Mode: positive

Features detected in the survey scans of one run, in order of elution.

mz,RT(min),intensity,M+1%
588.554,15.13,5.2e1,-
506.250,15.13,3.9e1,-
468.447,15.13,3.6e1,-
555.568,15.13,2.2e1,-
456.440,15.13,2.1e1,-
653.679,15.13,2.1e1,-
612.637,15.13,2.1e1,-
578.567,15.14,6.6e1,-
520.492,15.14,5.5e1,-
617.562,15.14,2.1e1,-
224.995,15.14,1.8e1,-
145.957,15.14,5.8e1,-
580.582,15.14,5.8e1,-
594.598,15.14,5.6e1,-
608.615,15.14,4.7e1,-
313.270,15.14,4.2e1,-
527.228,15.14,3.9e1,-
110.020,15.14,3.6e1,-
607.594,15.14,3.4e1,-
530.475,15.14,3.1e1,-
589.542,15.14,2.4e1,-
113.963,15.14,1.9e1,-
115.966,15.15,6.0e1,-
482.470,15.15,5.3e1,-
568.568,15.15,5.1e1,-
604.572,15.15,5.1e1,-
480.454,15.15,4.4e1,-
632.599,15.15,4.2e1,-
142.993,15.15,4.0e1,-
549.507,15.15,3.0e1,-
611.618,15.15,2.7e1,-
486.498,15.15,1.5e1,-
223.987,15.16,7.2e1,-
507.274,15.16,7.1e1,-
624.634,15.16,4.0e1,-
101.010,15.16,3.9e1,-
509.494,15.16,3.9e1,-
656.617,15.16,2.4e1,-
311.265,15.16,2.2e1,-
555.432,15.16,1.4e1,-
114.016,15.17,3.1e1,-
567.555,15.17,2.9e1,-
690.687,15.17,2.6e1,-
706.719,15.17,1.8e1,-
113.515,15.17,1.6e1,-
720.708,15.17,1.4e1,-
564.552,15.18,6.7e1,-
563.538,15.18,4.1e1,-
663.647,15.18,2.1e1,-
464.406,15.18,2.0e1,-
583.589,15.18,1.9e1,-
684.660,15.18,1.8e1,-
620.616,15.19,5.9e1,-
650.643,15.19,4.1e1,-
664.678,15.19,3.1e1,-
575.543,15.19,2.9e1,-
617.583,15.19,2.3e1,-
183.966,15.19,2.3e1,-
716.706,15.19,1.8e1,-
657.607,15.19,1.6e1,-
102.509,15.19,1.3e1,-
590.565,15.20,6.3e1,-
138.978,15.20,4.5e1,-
523.499,15.20,4.3e1,-
676.672,15.20,3.5e1,-
642.587,15.20,3.3e1,-
468.458,15.20,3.3e1,-
586.527,15.20,3.0e1,-
521.496,15.20,2.9e1,-
137.965,15.20,2.4e1,-
513.523,15.20,2.0e1,-
615.554,15.20,1.9e1,-
520.482,15.20,5.9e1,-
610.618,15.20,4.6e1,-
633.610,15.20,2.5e1,-
370.310,15.20,1.5e1,-
582.584,15.21,6.1e1,-
101.508,15.21,4.5e1,-
484.482,15.21,4.2e1,-
117.962,15.21,2.6e1,-
714.671,15.21,2.0e1,-
494.821,15.21,1.7e1,-
602.561,15.22,5.6e1,-
142.993,15.22,4.5e1,-
635.638,15.22,3.4e1,-
558.503,15.22,3.1e1,-
672.644,15.22,2.9e1,-
628.578,15.22,2.9e1,-
604.584,15.23,6.3e1,-
650.656,15.23,4.4e1,-
579.566,15.23,3.6e1,-
511.506,15.23,3.3e1,-
497.486,15.23,3.1e1,-
146.984,15.23,2.8e1,-
101.966,15.23,1.8e1,-
576.545,15.24,7.0e1,-
624.639,15.24,6.1e1,-
514.525,15.24,2.5e1,-
715.683,15.24,1.5e1,-
494.468,15.25,5.8e1,-
